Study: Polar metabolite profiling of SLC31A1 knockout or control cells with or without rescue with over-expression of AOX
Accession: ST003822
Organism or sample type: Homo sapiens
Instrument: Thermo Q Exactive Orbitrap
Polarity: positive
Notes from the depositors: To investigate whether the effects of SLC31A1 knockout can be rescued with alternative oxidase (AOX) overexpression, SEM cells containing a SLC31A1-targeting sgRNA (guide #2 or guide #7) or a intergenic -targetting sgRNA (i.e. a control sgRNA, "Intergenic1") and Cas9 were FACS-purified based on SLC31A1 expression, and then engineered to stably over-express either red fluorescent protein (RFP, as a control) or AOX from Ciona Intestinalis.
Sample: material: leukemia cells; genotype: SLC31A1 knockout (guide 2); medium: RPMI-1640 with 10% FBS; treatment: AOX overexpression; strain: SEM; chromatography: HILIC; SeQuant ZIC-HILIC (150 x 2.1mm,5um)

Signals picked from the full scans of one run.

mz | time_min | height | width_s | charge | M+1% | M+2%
123.055 | 9.08 | 4.2e5 | 41 | - | - | -
88.039 | 9.08 | 3.4e5 | 12 | - | - | -
74.023 | 9.08 | 3.3e5 | 13 | - | - | -
157.061 | 9.08 | 3.0e5 | 15 | - | - | -
543.167 | 9.08 | 2.9e5 | 10 | - | - | -
134.058 | 9.08 | 2.9e5 | 12 | - | - | -
200.055 | 9.08 | 2.0e5 | 21 | - | - | -
420.123 | 9.08 | 1.8e5 | 18 | - | - | -
423.123 | 9.08 | 1.2e5 | 24 | - | - | -
421.334 | 9.08 | 1.1e5 | 33 | - | - | -
434.110 | 9.08 | 9.3e4 | 31 | - | - | -
299.072 | 9.08 | 8.9e4 | 15 | - | - | -
360.091 | 9.08 | 6.7e4 | 16 | - | - | -
132.102 | 9.08 | 6.2e4 | 13 | - | - | -
339.102 | 9.11 | 3.5e5 | 25 | - | - | -
492.114 | 9.11 | 1.8e5 | 12 | - | - | -
231.061 | 9.11 | 1.7e5 | 10 | - | - | -
301.113 | 9.11 | 1.4e5 | 9 | - | - | -
346.062 | 9.11 | 1.4e5 | 28 | - | - | -
214.082 | 9.11 | 1.4e5 | 15 | - | - | -
309.092 | 9.11 | 1.1e5 | 10 | - | - | -
315.079 | 9.11 | 1.1e5 | 19 | - | - | -
262.103 | 9.11 | 9.5e4 | 13 | - | - | -
190.119 | 9.11 | 9.1e4 | 12 | - | - | -
359.107 | 9.11 | 8.4e4 | 25 | - | - | -
146.980 | 9.11 | 8.1e4 | 15 | - | - | -
235.634 | 9.11 | 7.8e4 | 6 | - | - | -
150.055 | 9.11 | 7.6e4 | 10 | - | - | -
393.114 | 9.11 | 6.5e4 | 16 | - | - | -
265.111 | 9.13 | 2.6e5 | 36 | - | - | -
127.039 | 9.13 | 2.4e5 | 15 | - | - | -
365.126 | 9.13 | 1.3e5 | 25 | - | - | -
172.133 | 9.13 | 9.4e4 | 21 | - | - | -
448.119 | 9.13 | 8.9e4 | 12 | - | - | -
301.066 | 9.13 | 8.5e4 | 18 | - | - | -
323.144 | 9.13 | 8.3e4 | 10 | - | - | -
449.068 | 9.13 | 7.6e4 | 27 | - | - | -
190.071 | 9.16 | 4.4e5 | 13 | - | - | -
301.052 | 9.16 | 3.5e5 | 15 | - | - | -
410.128 | 9.16 | 3.4e5 | 33 | - | - | -
364.097 | 9.16 | 2.9e5 | 15 | - | - | -
272.088 | 9.16 | 2.2e5 | 18 | - | - | -
155.045 | 9.16 | 2.2e5 | 16 | - | - | -
403.083 | 9.16 | 1.5e5 | 41 | - | - | -
254.087 | 9.16 | 1.3e5 | 13 | - | - | -
414.123 | 9.16 | 1.3e5 | 44 | - | - | -
569.144 | 9.16 | 1.3e5 | 24 | - | - | -
329.048 | 9.16 | 1.2e5 | 18 | - | - | -
328.076 | 9.16 | 1.2e5 | 10 | - | - | -
400.096 | 9.16 | 1.2e5 | 13 | - | - | -
365.105 | 9.16 | 1.1e5 | 40 | - | - | -
146.081 | 9.16 | 9.2e4 | 36 | - | - | -
431.056 | 9.16 | 9.0e4 | 16 | - | - | -
373.074 | 9.16 | 8.9e4 | 16 | - | - | -
409.096 | 9.16 | 8.9e4 | 24 | - | - | -
382.133 | 9.16 | 8.5e4 | 30 | - | - | -
185.111 | 9.16 | 8.5e4 | 28 | - | - | -
167.034 | 9.16 | 8.1e4 | 13 | - | - | -
119.081 | 9.16 | 7.8e4 | 7 | - | - | -
338.085 | 9.16 | 7.8e4 | 10 | - | - | -
340.086 | 9.18 | 3.0e5 | 15 | - | - | -
246.108 | 9.18 | 2.9e5 | 49 | - | - | -
360.139 | 9.18 | 2.3e5 | 18 | - | - | -
316.063 | 9.18 | 2.1e5 | 9 | - | - | -
363.052 | 9.18 | 2.0e5 | 13 | - | - | -
432.123 | 9.18 | 1.8e5 | 21 | - | - | -
289.053 | 9.18 | 1.8e5 | 36 | - | - | -
473.118 | 9.18 | 1.6e5 | 9 | - | - | -
345.042 | 9.18 | 1.4e5 | 9 | - | - | -
401.069 | 9.18 | 1.3e5 | 36 | - | - | -
267.097 | 9.18 | 1.3e5 | 12 | - | - | -
241.082 | 9.18 | 1.0e5 | 38 | - | - | -
96.044 | 9.18 | 9.5e4 | 22 | - | - | -
346.123 | 9.18 | 7.7e4 | 13 | - | - | -
274.080 | 9.18 | 6.5e4 | 9 | - | - | -
224.076 | 9.21 | 3.9e5 | 12 | - | - | -
164.055 | 9.21 | 3.8e5 | 13 | - | - | -
323.107 | 9.21 | 3.4e5 | 19 | - | - | -
144.066 | 9.21 | 3.0e5 | 19 | - | - | -
407.128 | 9.21 | 1.2e5 | 22 | - | - | -
333.106 | 9.21 | 1.1e5 | 9 | - | - | -
449.089 | 9.21 | 1.1e5 | 38 | - | - | -
308.097 | 9.21 | 1.1e5 | 41 | - | - | -
216.050 | 9.21 | 1.1e5 | 18 | - | - | -
233.065 | 9.21 | 7.9e4 | 13 | - | - | -
358.097 | 9.21 | 7.1e4 | 16 | - | - | -
376.094 | 9.23 | 1.4e5 | 31 | - | - | -
359.059 | 9.23 | 8.3e4 | 15 | - | - | -
407.080 | 9.26 | 1.7e5 | 15 | - | - | -
389.070 | 9.26 | 9.5e4 | 19 | - | - | -
433.329 | 9.26 | 6.4e4 | 13 | - | - | -
180.087 | 9.28 | 3.6e5 | 18 | - | - | -
361.182 | 9.28 | 3.4e5 | 15 | - | - | -
172.060 | 9.28 | 2.6e5 | 25 | - | - | -
275.107 | 9.28 | 2.4e5 | 21 | - | - | -
148.110 | 9.28 | 1.9e5 | 12 | - | - | -
507.113 | 9.28 | 1.5e5 | 9 | - | - | -
88.112 | 9.28 | 1.5e5 | 24 | - | - | -
412.040 | 9.28 | 1.4e5 | 10 | - | - | -
168.113 | 9.28 | 1.3e5 | 33 | - | - | -
512.160 | 9.28 | 8.6e4 | 9 | - | - | -
128.071 | 9.28 | 8.4e4 | 7 | - | - | -
309.226 | 9.28 | 8.2e4 | 13 | - | - | -
358.072 | 9.28 | 6.5e4 | 7 | - | - | -
130.046 | 9.30 | 4.1e5 | 15 | - | - | -
540.156 | 9.30 | 4.1e5 | 13 | 1 | 25 | -
110.057 | 9.30 | 4.0e5 | 15 | - | - | -
90.091 | 9.30 | 1.7e5 | 36 | - | - | -
101.060 | 9.30 | 1.7e5 | 19 | - | - | -
266.134 | 9.30 | 1.5e5 | 22 | - | - | -
369.052 | 9.30 | 1.5e5 | 24 | - | - | -
494.150 | 9.30 | 1.2e5 | 9 | - | - | -
214.119 | 9.30 | 1.0e5 | 12 | - | - | -
237.108 | 9.30 | 9.6e4 | 9 | - | - | -
470.112 | 9.30 | 8.5e4 | 9 | - | - | -
213.160 | 9.30 | 7.8e4 | 15 | - | - | -
528.156 | 9.30 | 6.9e4 | 10 | - | - | -
384.113 | 9.30 | 6.7e4 | 7 | - | - | -
365.069 | 9.33 | 1.0e5 | 10 | - | - | -
359.127 | 9.33 | 9.7e4 | 25 | - | - | -
132.056 | 9.33 | 7.8e4 | 9 | - | - | -
75.031 | 9.33 | 7.6e4 | 7 | - | - | -
130.056 | 9.35 | 3.2e5 | 12 | - | - | -
197.092 | 9.35 | 2.3e5 | 40 | - | - | -
150.076 | 9.35 | 1.5e5 | 18 | - | - | -
232.093 | 9.35 | 1.4e5 | 16 | - | - | -
476.113 | 9.35 | 1.3e5 | 7 | - | - | -
85.052 | 9.35 | 1.3e5 | 13 | - | - | -
574.159 | 9.35 | 1.3e5 | 9 | - | - | -
202.119 | 9.35 | 1.1e5 | 34 | - | - | -
554.132 | 9.35 | 1.1e5 | 9 | - | - | -
556.148 | 9.35 | 1.0e5 | 12 | - | - | -
449.103 | 9.35 | 8.6e4 | 18 | - | - | -
163.079 | 9.35 | 8.2e4 | 13 | - | - | -
295.112 | 9.38 | 3.9e5 | 49 | - | - | -
537.041 | 9.38 | 3.0e5 | 22 | - | - | -
85.028 | 9.38 | 2.3e5 | 13 | - | - | -
153.071 | 9.38 | 1.7e5 | 10 | - | - | -
317.082 | 9.38 | 1.6e5 | 9 | - | - | -
351.042 | 9.38 | 1.2e5 | 6 | - | - | -
227.103 | 9.38 | 1.2e5 | 25 | - | - | -
130.060 | 9.38 | 1.2e5 | 9 | - | - | -
338.118 | 9.38 | 1.1e5 | 12 | - | - | -
80.049 | 9.38 | 1.1e5 | 13 | - | - | -
89.055 | 9.38 | 1.1e5 | 13 | - | - | -
227.114 | 9.38 | 1.0e5 | 10 | - | - | -
422.139 | 9.38 | 9.5e4 | 18 | - | - | -
205.191 | 9.38 | 8.8e4 | 12 | - | - | -
143.154 | 9.38 | 7.8e4 | 16 | - | - | -
226.038 | 9.38 | 7.4e4 | 7 | - | - | -
375.149 | 9.38 | 6.3e4 | 12 | - | - | -
238.045 | 9.40 | 2.4e5 | 7 | - | - | -
475.047 | 9.40 | 2.2e5 | 9 | - | - | -
146.165 | 9.40 | 1.6e5 | 47 | - | - | -
130.058 | 9.40 | 1.2e5 | 9 | - | - | -
337.134 | 9.40 | 7.6e4 | 6 | - | - | -
130.012 | 9.43 | 1.5e5 | 10 | - | - | -
399.128 | 9.45 | 3.2e5 | 7 | - | - | -
538.136 | 9.45 | 1.2e5 | 13 | - | - | -
198.053 | 9.45 | 1.2e5 | 9 | - | - | -
80.973 | 9.45 | 8.1e4 | 10 | - | - | -
86.096 | 9.48 | 3.9e5 | 6 | - | - | -
207.059 | 9.48 | 1.5e5 | 19 | - | - | -
332.144 | 9.48 | 9.5e4 | 61 | - | - | -
427.104 | 9.50 | 4.6e5 | 9 | - | - | -
389.120 | 9.50 | 3.3e5 | 9 | - | - | -
264.054 | 9.50 | 9.8e4 | 28 | - | - | -
112.087 | 9.50 | 8.6e4 | 22 | - | - | -
242.126 | 9.53 | 4.6e5 | 15 | - | - | -
263.049 | 9.53 | 2.5e5 | 10 | - | - | -
173.201 | 9.53 | 2.3e5 | 529 | - | - | -
660.143 | 9.53 | 1.5e5 | 18 | - | - | -
436.107 | 9.53 | 8.9e4 | 151 | - | - | -
161.165 | 9.53 | 8.6e4 | 39 | - | - | -
710.112 | 9.55 | 3.6e5 | 15 | - | - | -
222.029 | 9.55 | 3.0e5 | 16 | - | - | -
71.073 | 9.55 | 2.9e5 | 10 | - | - | -
264.047 | 9.55 | 2.8e5 | 15 | - | - | -
516.152 | 9.55 | 2.5e5 | 15 | - | - | -
80.973 | 9.55 | 2.4e5 | 13 | - | - | -
321.044 | 9.55 | 2.0e5 | 13 | - | - | -
230.140 | 9.55 | 1.1e5 | 93 | - | - | -
146.980 | 9.55 | 1.0e5 | 16 | - | - | -
329.004 | 9.55 | 1.0e5 | 167 | - | - | -
420.318 | 9.55 | 8.7e4 | 39 | - | - | -
871.193 | 9.58 | 1.7e5 | 10 | - | - | -
321.053 | 9.58 | 1.5e5 | 18 | - | - | -
76.458 | 9.58 | 1.4e5 | 10 | - | - | -
376.026 | 9.58 | 1.3e5 | 9 | - | - | -
139.087 | 9.58 | 1.0e5 | 45 | - | - | -
425.043 | 9.58 | 7.9e4 | 16 | - | - | -
70.065 | 9.58 | 5.2e4 | 12 | - | - | -
691.132 | 9.60 | 4.2e5 | 13 | - | - | -
184.048 | 9.60 | 3.8e5 | 16 | - | - | -
184.102 | 9.60 | 2.9e5 | 10 | - | - | -
184.053 | 9.60 | 2.7e5 | 18 | - | - | -
216.087 | 9.60 | 2.3e5 | 10 | - | - | -
184.040 | 9.60 | 1.9e5 | 18 | - | - | -
340.112 | 9.60 | 1.0e5 | 25 | - | - | -
461.358 | 9.60 | 9.4e4 | 40 | - | - | -
184.098 | 9.63 | 3.7e5 | 18 | - | - | -
463.088 | 9.63 | 3.5e5 | 13 | - | - | -
263.054 | 9.63 | 3.1e5 | 21 | - | - | -
306.074 | 9.63 | 1.7e5 | 9 | - | - | -
327.007 | 9.63 | 1.2e5 | 42 | - | - | -
345.104 | 9.63 | 9.7e4 | 7 | - | - | -
421.334 | 9.63 | 8.7e4 | 36 | - | - | -
76.458 | 9.63 | 7.0e4 | 12 | - | - | -
505.108 | 9.65 | 2.0e5 | 12 | - | - | -
460.073 | 9.65 | 1.7e5 | 19 | - | - | -
293.116 | 9.65 | 1.5e5 | 33 | - | - | -
298.096 | 9.65 | 1.3e5 | 16 | - | - | -
395.159 | 9.65 | 1.2e5 | 15 | - | - | -
184.044 | 9.68 | 2.7e5 | 19 | - | - | -
140.011 | 9.68 | 2.2e5 | 15 | - | - | -
166.063 | 9.68 | 1.9e5 | 16 | - | - | -
95.060 | 9.68 | 1.6e5 | 34 | - | - | -
180.066 | 9.68 | 1.5e5 | 15 | - | - | -
340.027 | 9.68 | 1.3e5 | 33 | - | - | -
336.139 | 9.68 | 1.3e5 | 10 | - | - | -
85.048 | 9.68 | 6.5e4 | 18 | - | - | -
327.070 | 9.68 | 5.9e4 | 9 | - | - | -
347.060 | 9.68 | 5.4e4 | 13 | - | - | -
309.226 | 9.68 | 5.4e4 | 13 | - | - | -
114.091 | 9.70 | 3.6e5 | 25 | - | - | -
378.067 | 9.70 | 2.4e5 | 10 | - | - | -
296.130 | 9.70 | 1.2e5 | 103 | - | - | -
428.091 | 9.70 | 1.1e5 | 9 | - | - | -
448.047 | 9.70 | 7.6e4 | 7 | - | - | -
184.142 | 9.72 | 4.3e5 | 9 | - | - | -
172.072 | 9.72 | 2.8e5 | 15 | - | - | -
113.107 | 9.72 | 2.0e5 | 236 | - | - | -
220.082 | 9.72 | 1.9e5 | 25 | - | - | -
356.086 | 9.72 | 1.7e5 | 10 | - | - | -
195.003 | 9.72 | 1.4e5 | 7 | - | - | -
429.058 | 9.72 | 1.2e5 | 13 | - | - | -
190.082 | 9.72 | 8.3e4 | 10 | - | - | -
267.145 | 9.72 | 4.9e4 | 7 | - | - | -
277.055 | 9.75 | 1.2e5 | 21 | - | - | -
161.129 | 9.75 | 9.5e4 | 16 | - | - | -
359.108 | 9.75 | 8.8e4 | 42 | - | - | -
261.060 | 9.75 | 8.4e4 | 16 | - | - | -
232.093 | 9.75 | 8.4e4 | 16 | - | - | -
72.081 | 9.75 | 6.8e4 | 24 | - | - | -
177.159 | 9.75 | 6.7e4 | 10 | - | - | -
138.055 | 9.77 | 1.7e5 | 10 | - | - | -
184.099 | 9.77 | 9.9e4 | 22 | - | - | -
194.085 | 9.77 | 8.6e4 | 9 | - | - | -
280.136 | 9.77 | 8.4e4 | 163 | - | - | -
142.050 | 9.77 | 7.6e4 | 10 | - | - | -
362.107 | 9.77 | 7.4e4 | 69 | - | - | -
374.118 | 9.77 | 7.1e4 | 22 | - | - | -
416.139 | 9.77 | 6.8e4 | 13 | - | - | -
140.034 | 9.77 | 6.1e4 | 10 | - | - | -
433.107 | 9.77 | 6.0e4 | 9 | - | - | -
154.044 | 9.77 | 5.6e4 | 9 | - | - | -
140.082 | 9.77 | 5.4e4 | 12 | - | - | -
85.028 | 9.77 | 5.3e4 | 18 | - | - | -
256.106 | 9.77 | 5.2e4 | 7 | - | - | -
932.095 | 9.80 | 2.0e5 | 15 | 1 | 46 | -
122.096 | 9.80 | 1.8e5 | 259 | - | - | -
244.092 | 9.80 | 1.3e5 | 33 | - | - | -
633.081 | 9.80 | 1.3e5 | 15 | - | - | -
357.139 | 9.80 | 1.3e5 | 31 | - | - | -
600.049 | 9.80 | 1.2e5 | 9 | - | - | -
465.991 | 9.80 | 1.1e5 | 24 | - | - | -
132.121 | 9.80 | 1.0e5 | 25 | - | - | -
200.056 | 9.80 | 9.9e4 | 16 | - | - | -
423.124 | 9.80 | 9.7e4 | 27 | - | - | -
904.104 | 9.80 | 9.4e4 | 10 | - | - | -
215.066 | 9.80 | 9.2e4 | 24 | - | - | -
407.117 | 9.80 | 8.2e4 | 15 | - | - | -
341.097 | 9.80 | 8.1e4 | 18 | - | - | -
159.186 | 9.80 | 7.6e4 | 248 | - | - | -
398.128 | 9.80 | 7.2e4 | 40 | - | - | -
576.175 | 9.80 | 5.7e4 | 15 | - | - | -
150.055 | 9.80 | 5.5e4 | 9 | - | - | -
506.013 | 9.82 | 1.5e5 | 27 | - | - | -
311.108 | 9.82 | 1.0e5 | 34 | - | - | -
156.029 | 9.82 | 9.6e4 | 37 | - | - | -
235.056 | 9.82 | 9.6e4 | 15 | - | - | -
144.138 | 9.82 | 8.4e4 | 132 | - | - | -
660.041 | 9.82 | 8.1e4 | 9 | - | - | -
489.113 | 9.82 | 7.2e4 | 10 | - | - | -
510.044 | 9.82 | 6.9e4 | 7 | - | - | -
107.008 | 9.82 | 5.0e4 | 10 | - | - | -
212.055 | 9.85 | 3.2e5 | 19 | - | - | -
642.029 | 9.85 | 2.6e5 | 12 | 1 | 31 | -
450.004 | 9.85 | 2.1e5 | 18 | - | - | -
877.038 | 9.85 | 1.8e5 | 12 | - | - | -
205.082 | 9.85 | 1.5e5 | 21 | - | - | -
602.155 | 9.85 | 1.2e5 | 31 | - | - | -
752.063 | 9.85 | 1.2e5 | 10 | - | - | -
194.045 | 9.85 | 8.1e4 | 18 | - | - | -
425.128 | 9.85 | 6.9e4 | 25 | - | - | -
217.082 | 9.85 | 6.5e4 | 10 | - | - | -
157.061 | 9.85 | 6.0e4 | 15 | - | - | -
455.121 | 9.85 | 6.0e4 | 9 | - | - | -
427.799 | 9.85 | 5.8e4 | 9 | - | - | -
228.098 | 9.85 | 5.5e4 | 27 | - | - | -
167.068 | 9.87 | 3.3e5 | 15 | - | - | -
347.096 | 9.87 | 2.2e5 | 15 | - | - | -
72.044 | 9.87 | 1.7e5 | 24 | - | - | -
97.028 | 9.87 | 1.4e5 | 18 | - | - | -
380.117 | 9.87 | 1.3e5 | 71 | - | - | -
405.008 | 9.87 | 1.1e5 | 19 | - | - | -
74.023 | 9.87 | 1.0e5 | 27 | - | - | -
352.123 | 9.87 | 1.0e5 | 16 | - | - | -
597.999 | 9.87 | 8.7e4 | 30 | - | - | -
331.065 | 9.87 | 7.4e4 | 24 | - | - | -
332.097 | 9.87 | 7.1e4 | 15 | - | - | -
154.061 | 9.87 | 6.6e4 | 15 | - | - | -
791.147 | 9.87 | 6.4e4 | 7 | - | - | -
289.103 | 9.87 | 6.3e4 | 18 | - | - | -
97.027 | 9.87 | 5.9e4 | 19 | - | - | -
205.090 | 9.87 | 5.7e4 | 13 | - | - | -
138.055 | 9.90 | 3.7e5 | 16 | - | - | -
509.042 | 9.90 | 1.9e5 | 18 | - | - | -
593.099 | 9.90 | 1.4e5 | 12 | - | - | -
451.118 | 9.90 | 1.4e5 | 33 | - | - | -
428.138 | 9.90 | 1.3e5 | 33 | - | - | -
268.129 | 9.90 | 1.3e5 | 45 | - | - | -
162.055 | 9.90 | 1.3e5 | 46 | - | - | -
212.043 | 9.90 | 1.1e5 | 13 | - | - | -
315.058 | 9.90 | 1.0e5 | 10 | - | - | -
172.061 | 9.90 | 9.0e4 | 30 | - | - | -
721.501 | 9.90 | 8.8e4 | 10 | - | - | -
127.050 | 9.90 | 7.6e4 | 45 | - | - | -
174.076 | 9.90 | 7.4e4 | 56 | - | - | -
228.050 | 9.90 | 7.2e4 | 13 | - | - | -
512.160 | 9.90 | 5.0e4 | 10 | - | - | -
420.124 | 9.90 | 4.8e4 | 28 | - | - | -
625.111 | 9.92 | 3.1e5 | 13 | - | - | -
166.126 | 9.92 | 2.0e5 | 16 | - | - | -
773.145 | 9.92 | 1.4e5 | 10 | - | - | -
253.104 | 9.92 | 1.0e5 | 118 | - | - | -
295.102 | 9.92 | 8.1e4 | 33 | - | - | -
143.154 | 9.92 | 7.8e4 | 229 | - | - | -
431.042 | 9.92 | 7.3e4 | 6 | - | - | -
365.118 | 9.92 | 7.2e4 | 30 | - | - | -
351.091 | 9.92 | 6.3e4 | 53 | - | - | -
277.150 | 9.95 | 1.8e5 | 13 | - | - | -
630.066 | 9.95 | 1.4e5 | 18 | - | - | -
422.035 | 9.95 | 9.8e4 | 15 | - | - | -
215.055 | 9.97 | 2.5e5 | 12 | - | - | -
166.129 | 9.97 | 1.6e5 | 21 | - | - | -
392.117 | 9.97 | 1.6e5 | 31 | - | - | -
234.108 | 9.97 | 1.4e5 | 23 | - | - | -
197.045 | 9.97 | 8.1e4 | 9 | - | - | -
356.129 | 9.97 | 6.0e4 | 7 | - | - | -
159.029 | 9.97 | 4.7e4 | 17 | - | - | -
233.065 | 10.00 | 3.2e5 | 10 | - | - | -
325.075 | 10.00 | 2.3e5 | 26 | - | - | -
260.053 | 10.00 | 8.7e4 | 10 | - | - | -
490.140 | 10.00 | 8.3e4 | 21 | - | - | -
447.073 | 10.00 | 7.6e4 | 121 | - | - | -
250.988 | 10.00 | 7.3e4 | 260 | - | - | -
375.150 | 10.00 | 7.0e4 | 21 | - | - | -
330.064 | 10.00 | 6.8e4 | 9 | - | - | -
190.050 | 10.00 | 6.5e4 | 473 | - | - | -
170.117 | 10.00 | 5.4e4 | 47 | - | - | -
104.107 | 10.02 | 4.6e5 | 66 | - | - | -
158.154 | 10.02 | 4.4e5 | 123 | - | - | -
338.118 | 10.02 | 4.4e5 | 38 | - | - | -
295.113 | 10.02 | 4.2e5 | 27 | - | - | -
189.196 | 10.02 | 4.2e5 | 63 | - | - | -
203.103 | 10.02 | 3.7e5 | 6 | - | - | -
319.076 | 10.02 | 3.4e5 | 7 | - | - | -
324.091 | 10.02 | 3.4e5 | 33 | - | - | -
129.018 | 10.02 | 2.5e5 | 23 | - | - | -
757.080 | 10.02 | 2.3e5 | 12 | 1 | 28 | -
173.056 | 10.02 | 2.2e5 | 63 | - | - | -
615.149 | 10.02 | 2.1e5 | 10 | - | - | -
259.092 | 10.02 | 2.1e5 | 14 | - | - | -
129.066 | 10.02 | 2.0e5 | 9 | - | - | -
219.098 | 10.02 | 1.9e5 | 10 | - | - | -
201.087 | 10.02 | 1.8e5 | 9 | - | - | -
141.066 | 10.02 | 1.7e5 | 7 | - | - | -
322.123 | 10.02 | 1.7e5 | 25 | - | - | -
128.143 | 10.02 | 1.7e5 | 113 | - | - | -
233.076 | 10.02 | 1.7e5 | 9 | - | - | -
430.090 | 10.02 | 1.7e5 | 19 | - | - | -
168.065 | 10.02 | 1.6e5 | 27 | - | - | -
195.076 | 10.02 | 1.6e5 | 18 | - | - | -
276.118 | 10.02 | 1.6e5 | 25 | - | - | -
215.102 | 10.02 | 1.6e5 | 9 | - | - | -
250.111 | 10.02 | 1.4e5 | 7 | - | - | -
88.112 | 10.02 | 1.3e5 | 106 | - | - | -
306.082 | 10.02 | 1.3e5 | 27 | - | - | -
143.082 | 10.02 | 1.3e5 | 10 | - | - | -
178.123 | 10.02 | 1.2e5 | 117 | - | - | -
414.076 | 10.02 | 1.2e5 | 15 | - | - | -
272.088 | 10.02 | 1.1e5 | 41 | - | - | -
242.066 | 10.02 | 1.1e5 | 30 | - | - | -
262.092 | 10.02 | 1.1e5 | 12 | - | - | -
251.185 | 10.02 | 1.0e5 | 210 | - | - | -
368.080 | 10.02 | 1.0e5 | 53 | - | - | -
414.123 | 10.02 | 1.0e5 | 74 | - | - | -
160.060 | 10.02 | 9.9e4 | 94 | - | - | -
218.066 | 10.02 | 9.8e4 | 39 | - | - | -
